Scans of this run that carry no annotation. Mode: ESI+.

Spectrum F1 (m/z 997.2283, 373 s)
87.038, 243; 99.076, 234; 101.092, 251; 115.072, 273; 117.087, 977; 137.104, 184; 157.118, 393; 166.128, 377; 175.132, 999; 204.152, 279; 233.176, 834; 262.196, 318; 271.201, 206; 273.204, 184; 291.215, 527; 320.237, 363; 329.247, 201; 349.257, 260

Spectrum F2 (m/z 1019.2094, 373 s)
97.060, 24; 157.120, 21; 186.120, 23; 337.105, 31; 338.114, 19; 389.277, 23; 423.011, 22; 563.365, 31; 621.401, 28; 679.482, 47; 739.602, 22; 931.035, 19; 1016.225, 86; 1016.671, 21; 1016.729, 29; 1017.251, 37; 1017.695, 126; 1019.209, 999

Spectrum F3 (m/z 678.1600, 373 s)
175.131, 41; 247.830, 45; 267.178, 29; 337.104, 461; 338.109, 98; 351.717, 33; 365.136, 999; 366.142, 157; 379.236, 32; 380.247, 47; 389.255, 30; 409.266, 57; 438.286, 54; 438.785, 35; 447.284, 46; 467.307, 34; 496.329, 59; 525.352, 27

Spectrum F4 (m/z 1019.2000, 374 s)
214.134, 17; 217.134, 20; 260.096, 19; 311.231, 17; 365.132, 19; 621.675, 19; 679.470, 23; 795.536, 37; 805.296, 19; 911.639, 30; 1010.874, 17; 1015.727, 28; 1016.221, 36; 1016.370, 17; 1016.728, 72; 1017.245, 62; 1017.696, 94; 1019.208, 999

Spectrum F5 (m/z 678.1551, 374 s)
117.088, 71; 157.099, 32; 186.122, 57; 302.209, 30; 337.105, 612; 338.107, 84; 365.136, 999; 366.140, 195; 409.271, 53; 409.769, 31; 438.283, 56; 447.291, 53; 467.304, 70; 487.322, 37; 495.324, 32; 525.346, 31; 554.378, 33; 632.424, 31

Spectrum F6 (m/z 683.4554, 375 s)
81.023, 114; 117.087, 257; 175.130, 124; 186.123, 146; 215.147, 115; 233.174, 145; 248.160, 146; 337.102, 457; 338.109, 260; 365.137, 838; 366.138, 999; 367.143, 204; 409.264, 246; 409.769, 135; 438.285, 188; 447.289, 239; 467.307, 257; 525.347, 139

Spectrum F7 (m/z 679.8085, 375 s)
117.088, 54; 175.132, 47; 244.165, 68; 247.828, 59; 302.208, 52; 305.868, 44; 337.105, 516; 338.105, 93; 365.136, 999; 366.140, 238; 367.144, 48; 380.744, 43; 389.248, 42; 409.264, 46; 438.289, 62; 467.314, 46; 676.793, 41; 677.120, 75

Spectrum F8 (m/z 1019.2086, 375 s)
117.094, 18; 157.122, 23; 186.122, 21; 233.171, 17; 322.225, 16; 506.341, 19; 679.763, 17; 737.502, 32; 834.866, 18; 873.611, 18; 910.238, 22; 970.682, 21; 1011.776, 17; 1016.727, 88; 1016.941, 23; 1017.220, 46; 1017.697, 109; 1019.207, 999

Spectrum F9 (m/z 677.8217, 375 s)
117.087, 70; 186.120, 52; 247.829, 75; 273.184, 49; 302.209, 46; 305.872, 42; 337.105, 391; 338.107, 66; 365.136, 999; 366.138, 213; 380.249, 67; 409.765, 54; 438.784, 50; 447.293, 61; 467.305, 48; 467.810, 52; 496.333, 48; 505.338, 43

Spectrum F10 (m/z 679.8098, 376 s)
117.088, 48; 157.118, 56; 186.124, 56; 215.145, 68; 247.827, 62; 267.176, 84; 273.187, 70; 305.870, 79; 337.103, 452; 338.106, 108; 365.136, 999; 366.141, 194; 380.245, 64; 409.269, 68; 438.283, 79; 467.303, 50; 496.329, 50; 676.784, 49

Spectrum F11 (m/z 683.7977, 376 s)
175.127, 346; 228.812, 165; 233.176, 165; 267.178, 173; 286.859, 173; 337.104, 443; 338.107, 582; 365.134, 866; 366.139, 999; 367.140, 214; 380.751, 171; 389.249, 289; 409.262, 192; 438.287, 190; 438.793, 154; 447.292, 173; 467.312, 276; 679.462, 203

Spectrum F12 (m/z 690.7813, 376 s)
99.076, 31; 108.085, 26; 175.129, 29; 686.234, 20; 686.799, 184; 687.135, 999; 687.470, 751; 687.621, 23; 687.803, 410; 688.136, 134; 688.478, 39

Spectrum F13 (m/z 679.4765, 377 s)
117.088, 80; 157.120, 63; 186.124, 76; 215.145, 61; 247.829, 98; 267.177, 78; 305.870, 75; 337.104, 401; 338.109, 91; 365.136, 999; 366.140, 217; 367.142, 69; 409.264, 99; 438.287, 101; 438.787, 76; 467.308, 88; 496.834, 72; 525.349, 73

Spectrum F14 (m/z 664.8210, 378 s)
87.038, 167; 99.075, 147; 108.082, 564; 115.072, 169; 117.088, 999; 118.089, 63; 137.104, 362; 157.120, 232; 166.126, 256; 175.131, 761; 195.147, 117; 204.155, 114; 233.173, 506; 291.216, 198; 349.257, 63; 367.264, 56; 425.314, 98; 483.353, 83

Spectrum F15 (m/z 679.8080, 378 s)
117.087, 111; 175.131, 81; 247.829, 78; 267.177, 58; 302.209, 61; 305.872, 62; 337.104, 572; 338.108, 123; 365.136, 999; 366.138, 289; 367.139, 58; 380.243, 58; 389.252, 53; 438.285, 80; 447.295, 69; 467.310, 81; 505.337, 70; 525.358, 55

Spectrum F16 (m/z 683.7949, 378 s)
108.083, 378; 117.088, 701; 175.130, 340; 233.177, 422; 267.171, 259; 337.102, 507; 338.109, 549; 339.105, 259; 365.139, 919; 366.138, 999; 367.150, 340; 380.250, 286; 409.267, 251; 438.286, 418; 467.309, 283; 467.808, 311; 526.352, 239; 679.457, 291

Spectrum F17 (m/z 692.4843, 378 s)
87.038, 383; 101.090, 474; 108.081, 986; 115.072, 474; 117.088, 493; 137.102, 324; 166.125, 486; 175.133, 999; 186.125, 551; 215.147, 513; 233.174, 480; 234.178, 506; 246.114, 331; 262.193, 441; 447.287, 441; 505.340, 402; 679.450, 337; 690.784, 804

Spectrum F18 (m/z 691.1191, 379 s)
81.026, 31; 87.039, 26; 99.077, 29; 117.086, 50; 137.105, 49; 166.121, 31; 233.170, 42; 505.328, 27; 563.387, 36; 621.416, 30; 687.136, 230; 687.470, 999; 687.641, 30; 687.805, 686; 688.139, 248; 688.472, 70; 689.142, 28; 691.120, 46

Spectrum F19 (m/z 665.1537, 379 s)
87.039, 126; 99.076, 302; 101.091, 139; 108.082, 514; 115.072, 244; 117.087, 999; 137.104, 397; 157.120, 167; 166.126, 247; 175.131, 757; 176.133, 66; 195.147, 161; 231.157, 59; 233.175, 361; 234.179, 74; 291.216, 140; 425.311, 100; 663.453, 108

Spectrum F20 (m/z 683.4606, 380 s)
117.086, 367; 337.102, 716; 338.105, 365; 365.138, 967; 366.140, 999; 367.141, 250; 380.247, 305; 389.252, 250; 409.267, 367; 409.769, 348; 438.289, 327; 438.790, 302; 447.290, 250; 467.307, 296; 467.814, 296; 496.337, 258; 496.834, 324; 525.350, 281

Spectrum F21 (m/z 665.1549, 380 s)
99.075, 246; 101.091, 166; 108.082, 606; 115.072, 331; 117.088, 999; 137.104, 398; 157.120, 186; 166.126, 360; 175.131, 844; 176.134, 169; 195.148, 152; 204.153, 102; 233.174, 451; 291.216, 249; 367.271, 115; 551.335, 102; 607.390, 118; 663.456, 206

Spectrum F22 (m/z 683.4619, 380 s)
117.087, 430; 157.100, 188; 273.187, 211; 337.104, 543; 338.108, 279; 365.137, 666; 366.139, 999; 380.244, 222; 389.251, 201; 409.264, 230; 409.768, 234; 438.288, 250; 438.792, 186; 447.295, 177; 467.309, 265; 467.809, 227; 496.324, 282; 496.835, 218

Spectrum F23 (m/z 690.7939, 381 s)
166.126, 26; 175.133, 21; 206.144, 22; 447.295, 28; 679.471, 31; 686.800, 151; 686.914, 21; 687.137, 999; 687.470, 905; 687.804, 391; 688.136, 172; 688.474, 46

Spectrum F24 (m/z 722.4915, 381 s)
108.082, 87; 115.073, 193; 117.088, 179; 175.133, 80; 233.174, 87; 291.217, 97; 383.141, 83; 439.200, 109; 495.265, 357; 551.330, 265; 552.333, 169; 607.391, 317; 608.392, 179; 663.455, 999; 664.463, 593; 665.463, 204; 685.435, 291; 686.442, 93

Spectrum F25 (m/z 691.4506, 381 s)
99.037, 44; 99.078, 53; 101.091, 53; 108.083, 65; 117.087, 79; 157.098, 76; 166.124, 80; 175.132, 65; 195.800, 49; 448.302, 47; 563.373, 53; 679.472, 75; 687.139, 113; 687.472, 318; 687.806, 999; 688.141, 444; 688.471, 161; 691.456, 79

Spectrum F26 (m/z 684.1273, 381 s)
99.076, 487; 117.086, 999; 166.128, 430; 175.129, 690; 233.178, 581; 247.830, 374; 248.162, 422; 365.132, 711; 366.141, 767; 367.141, 788; 409.266, 386; 438.289, 390; 447.293, 491; 467.817, 479; 525.352, 402; 554.378, 463; 621.415, 589; 679.466, 743

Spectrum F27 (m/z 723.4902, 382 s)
117.087, 128; 166.126, 81; 175.128, 127; 233.170, 59; 439.198, 97; 483.355, 50; 495.266, 257; 496.268, 67; 551.329, 433; 552.333, 122; 607.389, 815; 608.398, 155; 609.392, 53; 663.452, 999; 664.458, 519; 665.463, 228; 685.435, 479; 686.437, 169

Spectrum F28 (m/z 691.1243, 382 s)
87.034, 34; 117.088, 60; 137.105, 26; 166.126, 47; 175.133, 50; 186.129, 43; 215.146, 31; 290.154, 23; 407.314, 23; 505.337, 32; 679.454, 34; 687.136, 269; 687.470, 999; 687.687, 23; 687.802, 531; 688.141, 244; 688.474, 47; 691.121, 77

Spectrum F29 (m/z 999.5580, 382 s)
87.040, 106; 99.077, 174; 101.093, 151; 108.082, 111; 115.071, 143; 117.087, 348; 137.104, 254; 157.121, 180; 159.137, 132; 166.127, 132; 175.130, 328; 204.155, 193; 233.174, 320; 262.195, 199; 291.213, 205; 337.106, 999; 338.108, 199; 349.257, 152

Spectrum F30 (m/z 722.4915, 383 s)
108.081, 31; 137.105, 47; 233.176, 41; 383.140, 34; 439.203, 88; 495.268, 264; 496.271, 44; 551.329, 271; 552.333, 133; 607.393, 489; 608.397, 155; 609.409, 27; 663.455, 999; 664.458, 508; 665.462, 113; 666.467, 26; 685.437, 207; 686.442, 37

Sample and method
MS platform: maXis
Run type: blank
Study: DrugMetabolism
MassIVE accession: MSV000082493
